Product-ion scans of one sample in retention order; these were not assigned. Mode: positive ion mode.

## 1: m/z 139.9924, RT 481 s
55.0310|9
57.9367|29
58.0671|85
69.0718|9
70.0673|18
72.0830|14
83.0629|21
96.0839|8
116.9755|100
139.9919|9

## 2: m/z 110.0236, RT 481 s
78.0010|20
87.0067|100
96.0122|3

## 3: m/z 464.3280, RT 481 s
55.0562|16
67.0564|22
69.0719|11
81.0723|17
84.0834|19
95.0884|19
98.9871|13
155.0151|14
165.0591|11
165.0959|12
292.3081|90
310.3196|68
446.3137|43
464.3267|100

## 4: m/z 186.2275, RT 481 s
57.0718|11
59.9425|3
74.0986|7
100.9700|10
115.9573|6
116.9556|12
116.9746|3
117.9637|5
118.9710|20
119.9789|27
130.1628|16
134.9662|4
163.9702|4
186.2274|100

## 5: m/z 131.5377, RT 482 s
69.0721|7
72.0829|3
79.0012|3
86.0990|100
87.0066|7
88.0069|80
89.1181|4
97.0125|37
115.9675|15
116.9752|5

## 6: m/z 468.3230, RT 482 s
57.0718|23
62.0622|26
69.0719|6
71.0877|16
81.0723|5
83.0879|6
85.1037|10
95.0882|6
98.9873|5
253.2596|6
296.3047|11
324.2934|6
327.2987|100
407.2658|8

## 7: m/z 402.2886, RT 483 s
81.0723|3
95.0884|6
109.0681|4
122.0764|4
123.0841|8
135.0849|3
150.0723|23
151.0799|100
152.0881|5
189.0962|4
191.1121|16
299.9792|4
384.2762|7
402.2878|59

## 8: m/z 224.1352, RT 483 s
56.9442|21
72.9392|17
79.0566|21
91.0570|17
93.0727|71
97.9716|22
113.9671|84
121.0684|26
131.9782|17
141.9629|51
159.9741|52
165.0595|39
200.9782|12
224.1349|100

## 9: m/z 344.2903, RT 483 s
55.0561|13
57.0719|8
69.0720|19
76.0416|100
81.0723|12
83.0881|17
93.0726|9
95.0883|10
97.1034|8
111.1204|7
121.1045|8
135.1204|7
149.1368|7
326.2783|31

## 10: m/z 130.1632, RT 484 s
57.0718|9
74.0258|3
74.0986|10
78.0010|14
84.0832|2
87.0066|55
88.1147|46
96.0123|6
113.9672|11
130.1630|100

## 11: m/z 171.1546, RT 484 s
55.0561|18
72.0466|100
83.0879|24
89.0736|94
101.8610|4
171.1543|93

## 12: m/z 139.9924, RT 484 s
55.0310|11
57.9367|25
58.0671|86
69.0720|10
70.0673|17
83.0627|36
91.1056|6
116.9754|100
123.0951|8

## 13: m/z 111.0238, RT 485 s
59.9097|8
69.0468|9
70.0672|99
78.0010|11
87.0067|16
88.0069|100
93.0476|18
97.0126|67
99.0777|9

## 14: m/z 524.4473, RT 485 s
55.0563|5
69.0720|5
81.0724|14
95.0885|12
109.1045|7
123.1208|6
137.1005|5
149.1012|8
163.1172|8
165.0959|100
177.0967|6
205.1285|9
425.3532|8
443.3645|67

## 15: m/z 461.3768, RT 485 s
55.0562|6
67.0563|7
69.0720|10
81.0723|21
95.0884|15
109.1046|12
123.1205|6
137.1001|9
149.1008|12
163.1167|9
165.0960|100
177.0961|8
205.1283|10
443.3658|11

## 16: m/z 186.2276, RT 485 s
57.0718|8
59.9424|6
74.0986|6
100.9701|7
115.9578|6
116.9553|8
117.9633|3
117.9831|3
118.9710|18
119.9787|23
130.1629|17
162.9714|3
163.9698|5
186.2272|100

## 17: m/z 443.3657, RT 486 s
67.0564|9
69.0720|10
81.0723|27
95.0887|18
109.1046|10
137.1004|7
149.1006|11
163.1167|9
165.0960|100
177.0962|6
191.1116|8
205.1284|10
425.3521|7
443.3664|13

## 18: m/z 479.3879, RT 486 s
58.0671|9
67.0563|10
69.0720|10
81.0724|27
84.0833|13
95.0884|23
109.1045|13
123.1207|14
137.1001|14
149.1009|19
163.1171|10
165.0960|100
205.1281|12
443.3656|35

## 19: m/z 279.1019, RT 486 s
60.0430|2
67.0561|3
81.0723|4
95.0883|5
121.0324|4
149.0279|57
173.0572|5
201.0522|30
219.0639|45
279.1014|100

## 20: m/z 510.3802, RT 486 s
57.0719|49
67.0564|11
71.0878|34
81.0723|24
83.0879|15
85.1036|20
95.0884|23
109.1045|14
149.1006|13
165.0959|20
239.2439|28
313.2829|100
331.2948|20
443.3655|13

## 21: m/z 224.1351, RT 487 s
56.9441|21
58.0671|17
72.9393|16
79.0565|24
91.0569|17
93.0727|72
97.9717|24
113.9672|95
121.0686|25
131.9783|21
141.9629|52
159.9740|60
165.0594|42
224.1349|100

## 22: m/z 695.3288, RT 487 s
431.2335|6
445.2528|6
489.2409|4
503.2552|4
504.2680|10
563.2817|100
695.3276|38

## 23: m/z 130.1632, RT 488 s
57.0718|9
70.0673|2
74.0259|2
74.0986|9
78.0011|10
84.0831|2
86.0088|1
86.0990|1
87.0066|42
88.1147|42
96.0122|3
113.9670|9
130.1630|100

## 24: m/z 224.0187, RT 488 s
56.9441|19
58.0670|17
72.9392|18
79.0565|30
91.0569|21
93.0727|88
97.9718|27
113.9672|100
121.0685|28
131.9783|18
141.9629|57
159.9739|68
165.0598|49
200.9783|15

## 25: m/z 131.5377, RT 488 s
69.0720|6
72.0829|4
79.0011|5
86.0990|100
88.0069|46
89.1181|4
97.0124|21
115.9674|9

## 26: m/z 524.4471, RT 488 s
69.0720|5
81.0724|16
95.0885|11
109.1043|9
123.1205|5
149.1010|12
163.1166|9
165.0961|100
177.0964|5
191.1126|5
205.1285|11
425.3553|13
443.3651|87
461.3751|6

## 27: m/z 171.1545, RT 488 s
55.0561|26
72.0467|99
83.0881|32
89.0737|99
100.1160|5
165.8234|4
169.0022|4
171.1545|100

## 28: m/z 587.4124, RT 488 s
55.0562|9
69.0721|18
123.0479|61
147.0849|5
149.0642|18
163.0803|22
167.0391|87
177.0603|14
177.0963|9
191.0765|5
261.1926|5
263.2087|22
289.1886|28
307.1998|100

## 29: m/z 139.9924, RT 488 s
53.9183|5
57.9368|14
58.0672|100
66.9608|5
69.0721|9
70.0674|16
72.0830|11
74.0986|8
83.0631|30
116.9757|83
123.0955|12
123.9940|6

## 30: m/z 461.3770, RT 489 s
55.0561|5
67.0564|7
69.0721|8
81.0724|19
95.0884|13
109.1046|10
123.1205|5
137.1003|9
149.1007|11
163.1167|8
165.0960|100
177.0966|7
205.1283|8
443.3654|16

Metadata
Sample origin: Mus musculus
Mass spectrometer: Q Exactive
Study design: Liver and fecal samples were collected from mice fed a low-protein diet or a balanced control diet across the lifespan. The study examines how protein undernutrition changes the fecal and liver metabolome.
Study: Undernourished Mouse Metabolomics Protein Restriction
